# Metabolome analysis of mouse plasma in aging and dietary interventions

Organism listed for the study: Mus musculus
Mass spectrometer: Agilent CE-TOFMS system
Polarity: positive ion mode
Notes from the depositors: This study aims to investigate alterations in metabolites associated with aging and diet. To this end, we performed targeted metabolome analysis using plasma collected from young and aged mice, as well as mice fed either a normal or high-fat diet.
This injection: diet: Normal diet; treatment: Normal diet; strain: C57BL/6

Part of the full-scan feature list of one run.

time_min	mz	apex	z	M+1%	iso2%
0.13	193.982	5.2e3	-	-	-
0.14	192.011	7.2e3	-	-	-
0.15	66.254	7.5e3	-	-	-
0.17	66.230	8.5e3	-	-	-
0.17	66.441	5.7e3	-	-	-
0.17	67.162	3.4e3	-	-	-
0.17	68.076	2.6e3	-	-	-
0.18	67.252	2.8e3	-	-	-
0.18	83.149	2.6e3	-	-	-
0.20	65.864	1.1e4	-	-	-
0.20	66.277	7.7e3	-	-	-
0.20	66.672	4.3e3	-	-	-
0.20	182.033	3.1e3	-	-	-
0.21	369.296	4.2e3	-	-	-
0.22	116.986	4.1e3	-	-	-
0.26	66.766	3.9e3	-	-	-
0.26	67.026	3.3e3	-	-	-
0.27	68.023	3.9e3	-	-	-
0.27	107.073	3.6e3	-	-	-
0.28	67.276	2.6e3	-	-	-
0.30	66.160	1.3e4	-	-	-
0.30	67.333	2.7e3	-	-	-
0.30	385.291	2.7e3	-	-	-
0.38	67.266	2.6e3	-	-	-
0.40	97.171	8.7e3	-	-	-
0.40	66.662	4.3e3	-	-	-
0.40	83.150	3.0e3	-	-	-
0.42	64.980	2.8e3	-	-	-
0.46	164.996	3.8e3	-	-	-
0.46	297.239	3.2e3	-	-	-
0.47	117.010	2.6e3	-	-	-
0.48	66.691	4.2e3	-	-	-
0.52	457.347	2.6e3	-	-	-
0.53	66.587	4.8e3	-	-	-
0.54	165.002	3.0e3	-	-	-
0.55	67.276	2.7e3	-	-	-
0.56	67.313	2.8e3	-	-	-
0.56	64.975	2.7e3	-	-	-
0.58	165.059	3.4e3	-	-	-
0.58	377.330	3.2e3	-	-	-
0.58	197.224	2.6e3	-	-	-
0.60	165.063	3.5e3	-	-	-
0.61	107.073	4.0e3	-	-	-
0.64	83.149	2.9e3	-	-	-
0.66	297.245	2.7e3	-	-	-
0.67	65.836	1.2e4	-	-	-
0.67	153.031	6.0e3	-	-	-
0.67	68.020	4.1e3	-	-	-
0.68	55.037	1.0e4	-	-	-
0.68	162.995	3.2e3	-	-	-
0.70	66.160	1.3e4	-	-	-
0.70	66.794	3.9e3	-	-	-
0.70	197.229	2.6e3	-	-	-
0.71	66.253	8.0e3	-	-	-
0.72	65.991	9.0e3	-	-	-
0.75	66.333	6.8e3	-	-	-
0.75	66.521	5.1e3	-	-	-
0.75	165.002	3.3e3	-	-	-
0.75	67.021	3.2e3	-	-	-
0.75	457.353	2.9e3	-	-	-
0.81	66.955	3.3e3	-	-	-
0.85	165.059	3.7e3	-	-	-
0.88	192.987	2.8e3	-	-	-
0.90	65.986	9.4e3	-	-	-
0.90	67.304	2.6e3	-	-	-
0.92	65.822	1.3e4	-	-	-
0.92	55.037	1.1e4	-	-	-
0.94	66.959	3.3e3	-	-	-
0.95	66.253	8.2e3	-	-	-
0.96	65.930	9.7e3	-	-	-
0.96	66.230	8.1e3	-	-	-
1.00	165.063	3.3e3	-	-	-
1.02	67.002	3.2e3	-	-	-
1.04	68.022	4.3e3	-	-	-
1.04	107.069	3.8e3	-	-	-
1.07	66.540	5.2e3	-	-	-
1.07	93.051	3.7e3	-	-	-
1.08	162.991	3.2e3	-	-	-
1.11	117.007	2.9e3	-	-	-
1.14	64.971	2.7e3	-	-	-
1.16	425.213	6.7e3	-	-	-
1.17	66.512	5.3e3	-	-	-
1.17	66.747	3.8e3	-	-	-
1.17	165.002	3.2e3	-	-	-
1.17	83.149	2.7e3	-	-	-
1.18	66.230	8.1e3	-	-	-
1.22	66.723	4.1e3	-	-	-
1.23	425.220	6.6e3	-	-	-
1.23	297.239	2.9e3	-	-	-
1.25	66.394	6.0e3	-	-	-
1.28	75.080	5.9e3	-	-	-
1.30	66.738	4.0e3	-	-	-
1.34	67.002	3.0e3	-	-	-
1.35	165.003	3.4e3	-	-	-
1.38	66.983	3.3e3	-	-	-
1.42	68.020	3.9e3	-	-	-
1.43	66.206	9.9e3	-	-	-
1.43	134.997	3.8e3	-	-	-
1.43	162.991	3.1e3	-	-	-
1.43	267.229	2.6e3	-	-	-
1.44	66.296	6.9e3	-	-	-
1.44	66.484	5.5e3	-	-	-
1.44	162.996	3.1e3	-	-	-
1.45	116.986	4.0e3	-	-	-
1.45	107.069	4.0e3	-	-	-
1.46	66.974	3.1e3	-	-	-
1.48	66.248	8.1e3	-	-	-
1.48	107.073	4.0e3	-	-	-
1.50	425.220	6.7e3	-	-	-
1.50	165.063	3.7e3	-	-	-
1.53	297.239	2.6e3	-	-	-
1.54	64.976	2.6e3	-	-	-
1.60	87.042	3.5e3	-	-	-
1.62	66.024	8.8e3	-	-	-
1.62	107.069	4.0e3	-	-	-
1.63	67.337	2.7e3	-	-	-
1.65	66.230	8.6e3	-	-	-
1.65	83.149	3.0e3	-	-	-
1.66	66.634	4.4e3	-	-	-
1.66	165.059	3.9e3	-	-	-
1.70	65.803	1.3e4	-	-	-
1.70	93.053	3.9e3	-	-	-
1.71	66.380	6.2e3	-	-	-
1.75	162.991	3.2e3	-	-	-
1.75	87.081	2.8e3	-	-	-
1.75	297.239	2.7e3	-	-	-
1.76	64.017	3.7e3	-	-	-
1.76	182.033	3.3e3	-	-	-
1.77	165.059	3.8e3	-	-	-
1.77	164.984	2.7e3	-	-	-
1.78	66.559	5.1e3	-	-	-
1.78	107.069	3.6e3	-	-	-
1.78	162.996	2.9e3	-	-	-
1.81	66.230	8.2e3	-	-	-
1.81	67.181	3.1e3	-	-	-
1.82	66.625	4.6e3	-	-	-
1.83	55.037	1.1e4	-	-	-
1.84	151.095	3.6e3	-	-	-
1.85	117.009	2.6e3	-	-	-
1.86	66.813	3.9e3	-	-	-
1.87	68.022	4.3e3	-	-	-
1.88	66.587	4.7e3	-	-	-
1.88	165.063	3.9e3	-	-	-
1.90	64.980	2.6e3	-	-	-
1.93	66.959	3.4e3	-	-	-
1.95	68.072	3.0e3	-	-	-
2.00	65.986	9.0e3	-	-	-
2.02	369.302	4.4e3	-	-	-
2.03	68.998	6.0e3	-	-	-
2.03	66.954	3.3e3	-	-	-
2.05	425.213	7.1e3	-	-	-
2.05	162.995	3.3e3	-	-	-
2.05	385.291	2.7e3	-	-	-
2.06	97.172	7.7e3	-	-	-
2.06	83.149	3.0e3	-	-	-
2.07	64.961	2.6e3	-	-	-
2.08	66.408	6.2e3	-	-	-
2.10	66.196	9.9e3	-	-	-
2.17	66.319	6.9e3	-	-	-
2.20	65.986	9.0e3	-	-	-
2.20	68.017	4.3e3	-	-	-
2.20	267.228	2.8e3	-	-	-
2.20	68.076	2.7e3	-	-	-
2.21	66.780	3.9e3	-	-	-
2.23	66.879	3.5e3	-	-	-
2.24	297.239	2.8e3	-	-	-
2.25	107.069	4.1e3	-	-	-
2.27	369.302	4.8e3	-	-	-
2.28	66.024	9.0e3	-	-	-
2.28	68.021	3.6e3	-	-	-
2.30	165.063	4.1e3	-	-	-
2.31	66.188	1.2e4	-	-	-
2.33	66.436	5.8e3	-	-	-
2.34	66.352	6.3e3	-	-	-
2.35	162.991	3.4e3	-	-	-
2.36	66.230	8.3e3	-	-	-
2.36	297.245	2.8e3	-	-	-
2.37	67.290	2.9e3	-	-	-
2.38	66.917	3.3e3	-	-	-
2.38	87.080	2.7e3	-	-	-
2.40	107.072	4.0e3	-	-	-
2.41	66.493	5.3e3	-	-	-
2.41	64.019	3.0e3	-	-	-
2.42	66.024	8.8e3	-	-	-
2.42	66.521	5.1e3	-	-	-
2.42	97.172	4.3e3	-	-	-
2.42	67.233	2.9e3	-	-	-
2.42	97.212	2.6e3	-	-	-
2.43	425.220	6.3e3	-	-	-
2.43	69.000	4.6e3	-	-	-
2.46	55.037	1.1e4	-	-	-
2.48	93.051	3.9e3	-	-	-
2.48	66.983	3.2e3	-	-	-
2.51	66.254	7.7e3	-	-	-
2.51	457.353	3.0e3	-	-	-
2.52	151.095	3.9e3	-	-	-
2.52	107.073	3.8e3	-	-	-
2.53	65.949	9.4e3	-	-	-
2.55	162.991	3.7e3	-	-	-
2.55	67.276	2.7e3	-	-	-
2.55	117.010	2.7e3	-	-	-
2.55	197.229	2.6e3	-	-	-
2.56	68.997	5.6e3	-	-	-
2.56	267.229	2.8e3	-	-	-
2.60	67.285	2.8e3	-	-	-
2.61	66.206	1.2e4	-	-	-
2.61	66.305	7.0e3	-	-	-
2.62	66.917	3.3e3	-	-	-
2.63	66.465	5.7e3	-	-	-
2.63	66.794	3.8e3	-	-	-
2.64	66.230	8.2e3	-	-	-
2.64	64.980	2.6e3	-	-	-
2.65	66.992	3.2e3	-	-	-
2.65	87.080	2.6e3	-	-	-
2.68	165.063	4.0e3	-	-	-
2.68	67.238	2.8e3	-	-	-
2.68	183.211	2.7e3	-	-	-
2.68	51.106	2.6e3	-	-	-
2.70	297.239	2.9e3	1	21	-
2.72	66.333	6.8e3	-	-	-
2.72	66.521	5.0e3	-	-	-
2.72	66.756	4.0e3	-	-	-
2.72	68.016	3.9e3	-	-	-
2.73	425.213	6.9e3	-	-	-
2.73	107.073	3.6e3	-	-	-
2.74	66.418	6.0e3	-	-	-
2.80	66.893	3.4e3	-	-	-
2.81	93.050	3.7e3	-	-	-
2.82	66.296	7.0e3	-	-	-
2.82	66.808	3.7e3	-	-	-
2.87	66.997	3.2e3	-	-	-
2.91	68.996	5.6e3	-	-	-
2.91	107.069	4.5e3	-	-	-
2.91	165.059	4.2e3	-	-	-
2.91	385.291	2.8e3	-	-	-
2.92	66.272	7.4e3	-	-	-
2.92	66.493	5.1e3	-	-	-
2.92	165.063	4.2e3	-	-	-
2.92	68.020	4.0e3	-	-	-
2.92	377.323	3.2e3	-	-	-
2.93	165.003	2.9e3	-	-	-
2.95	93.050	3.4e3	-	-	-
2.98	457.346	2.6e3	-	-	-
3.01	153.031	6.8e3	-	-	-
3.01	64.980	2.8e3	-	-	-
3.03	66.230	8.4e3	-	-	-
3.05	65.893	1.1e4	-	-	-
3.06	68.998	5.5e3	-	-	-
3.06	68.021	4.2e3	-	-	-
3.07	55.037	1.1e4	-	-	-
3.08	66.855	3.5e3	-	-	-
3.08	97.211	2.7e3	-	-	-
3.10	116.986	4.4e3	-	-	-
3.10	66.832	3.6e3	-	-	-
3.10	297.239	3.2e3	-	-	-
3.11	66.992	3.1e3	-	-	-
3.12	66.644	4.2e3	-	-	-
3.18	162.990	3.5e3	-	-	-
3.20	66.024	8.9e3	-	-	-
3.21	267.228	2.8e3	-	-	-
3.22	457.353	2.7e3	-	-	-
3.23	151.089	4.8e3	-	-	-
3.24	65.836	1.2e4	-	-	-
3.26	66.371	5.9e3	-	-	-
3.26	66.832	3.6e3	-	-	-
3.26	66.936	3.2e3	-	-	-
3.28	165.059	3.7e3	-	-	-
3.28	107.073	3.7e3	-	-	-
3.33	64.985	2.9e3	-	-	-
3.34	117.010	2.6e3	-	-	-
3.36	67.021	3.3e3	-	-	-
3.37	66.230	8.4e3	-	-	-
3.37	369.301	4.6e3	-	-	-
3.37	162.991	3.8e3	-	-	-
3.37	68.016	3.7e3	-	-	-
3.37	93.053	3.0e3	-	-	-
3.40	107.069	4.3e3	-	-	-
3.41	64.017	3.7e3	-	-	-
3.41	487.359	3.2e3	-	-	-
3.44	83.149	2.8e3	-	-	-
3.44	421.354	2.6e3	-	-	-
3.45	135.023	2.7e3	-	-	-
3.47	425.213	6.9e3	-	-	-
3.51	457.346	2.8e3	-	-	-
3.53	107.073	3.9e3	-	-	-
3.53	68.019	3.7e3	-	-	-
3.53	93.050	3.4e3	-	-	-
3.55	68.072	2.7e3	-	-	-
3.56	67.295	2.6e3	-	-	-
3.57	67.261	2.8e3	-	-	-
3.58	107.069	3.9e3	-	-	-
3.60	87.080	3.0e3	-	-	-
3.61	55.037	1.1e4	-	-	-
3.62	66.024	8.8e3	-	-	-
3.62	162.996	3.2e3	-	-	-
3.63	65.888	1.1e4	-	-	-
3.64	457.353	3.0e3	-	-	-
3.65	66.794	3.9e3	-	-	-
3.66	68.997	5.6e3	-	-	-
3.68	68.019	4.8e3	-	-	-
3.68	116.986	4.3e3	-	-	-
3.68	67.205	3.1e3	-	-	-
3.69	66.889	3.6e3	-	-	-
3.72	66.559	5.1e3	-	-	-
3.76	66.277	7.2e3	-	-	-
3.77	107.069	3.8e3	-	-	-
3.78	64.984	2.9e3	-	-	-
3.79	66.418	6.0e3	-	-	-
3.79	151.095	3.5e3	-	-	-
3.81	116.997	4.8e3	-	-	-
3.81	165.063	4.3e3	-	-	-
3.81	107.073	3.7e3	-	-	-
3.82	65.958	9.3e3	-	-	-
3.82	93.053	3.5e3	-	-	-
3.82	297.245	2.7e3	-	-	-
3.82	267.229	2.6e3	-	-	-
3.84	66.813	3.8e3	-	-	-
3.84	135.023	2.6e3	-	-	-
3.86	369.302	4.6e3	-	-	-
3.87	165.003	3.1e3	-	-	-
3.88	165.059	4.1e3	-	-	-
3.88	67.025	3.3e3	-	-	-
3.90	66.314	7.1e3	-	-	-
3.91	93.049	3.1e3	-	-	-
3.92	64.020	3.2e3	-	-	-
3.93	66.352	6.6e3	-	-	-
3.96	377.323	3.4e3	-	-	-
3.96	162.995	3.2e3	-	-	-
3.98	425.220	7.0e3	-	-	-
4.00	65.855	1.2e4	-	-	-
4.00	135.023	2.6e3	-	-	-
4.02	116.986	4.6e3	-	-	-
4.02	165.063	4.2e3	-	-	-
4.05	93.049	3.5e3	-	-	-
4.06	425.213	6.7e3	-	-	-
4.06	377.330	3.4e3	-	-	-
4.07	66.230	8.5e3	-	-	-
4.07	68.996	5.2e3	-	-	-
4.08	97.171	4.3e3	-	-	-
4.08	67.238	3.0e3	-	-	-
4.09	66.582	4.8e3	-	-	-
4.11	67.171	3.3e3	-	-	-
4.11	66.983	3.3e3	-	-	-
4.13	66.160	1.3e4	-	-	-
4.14	67.021	3.3e3	-	-	-
4.16	75.080	5.9e3	-	-	-
4.18	65.855	1.2e4	-	-	-
4.20	68.023	4.1e3	-	-	-
4.21	66.160	1.3e4	-	-	-
4.21	67.342	2.6e3	-	-	-
4.22	66.582	4.9e3	-	-	-
4.22	297.239	2.8e3	-	-	-
4.24	425.220	7.0e3	-	-	-
4.24	457.353	3.1e3	1	36	-
4.25	64.016	3.5e3	-	-	-
4.25	67.313	2.6e3	-	-	-
4.26	66.029	8.9e3	-	-	-
4.26	67.162	3.7e3	-	-	-
4.28	97.171	6.9e3	-	-	-
4.28	67.021	3.3e3	-	-	-
4.28	83.149	3.0e3	-	-	-
4.29	67.214	2.9e3	-	-	-
4.29	135.023	2.6e3	-	-	-
4.31	66.540	4.9e3	-	-	-
4.31	93.053	3.4e3	-	-	-
4.32	55.037	1.1e4	-	-	-
4.33	164.984	2.9e3	-	-	-
4.35	66.766	4.0e3	-	-	-
4.36	65.996	9.1e3	-	-	-
4.36	68.019	4.1e3	-	-	-
4.37	64.016	3.5e3	-	-	-
4.38	65.972	9.2e3	-	-	-
4.38	66.662	4.5e3	-	-	-
4.38	66.733	4.1e3	-	-	-
4.39	425.220	7.2e3	-	-	-
4.39	66.907	3.4e3	-	-	-
4.41	66.024	8.7e3	-	-	-
4.41	116.997	4.4e3	-	-	-
4.42	64.019	3.4e3	-	-	-
4.42	84.961	2.7e3	-	-	-
4.44	66.394	6.0e3	-	-	-
4.46	66.799	3.7e3	-	-	-
4.46	93.050	3.3e3	-	-	-
4.47	66.691	4.4e3	-	-	-
4.49	297.239	2.7e3	-	-	-
4.51	151.095	4.0e3	-	-	-
4.52	158.089	3.2e3	-	-	-
4.54	66.908	3.5e3	-	-	-
4.55	87.080	2.7e3	-	-	-
4.56	116.997	4.2e3	-	-	-
4.57	68.072	2.6e3	-	-	-
4.58	66.822	3.8e3	-	-	-
4.59	425.213	6.7e3	-	-	-
4.59	66.465	5.7e3	-	-	-
4.59	67.021	3.2e3	-	-	-
4.59	162.996	3.0e3	-	-	-
4.61	66.540	5.2e3	-	-	-
4.61	68.022	4.0e3	-	-	-
4.61	251.073	3.3e3	-	-	-
4.62	297.246	2.6e3	-	-	-
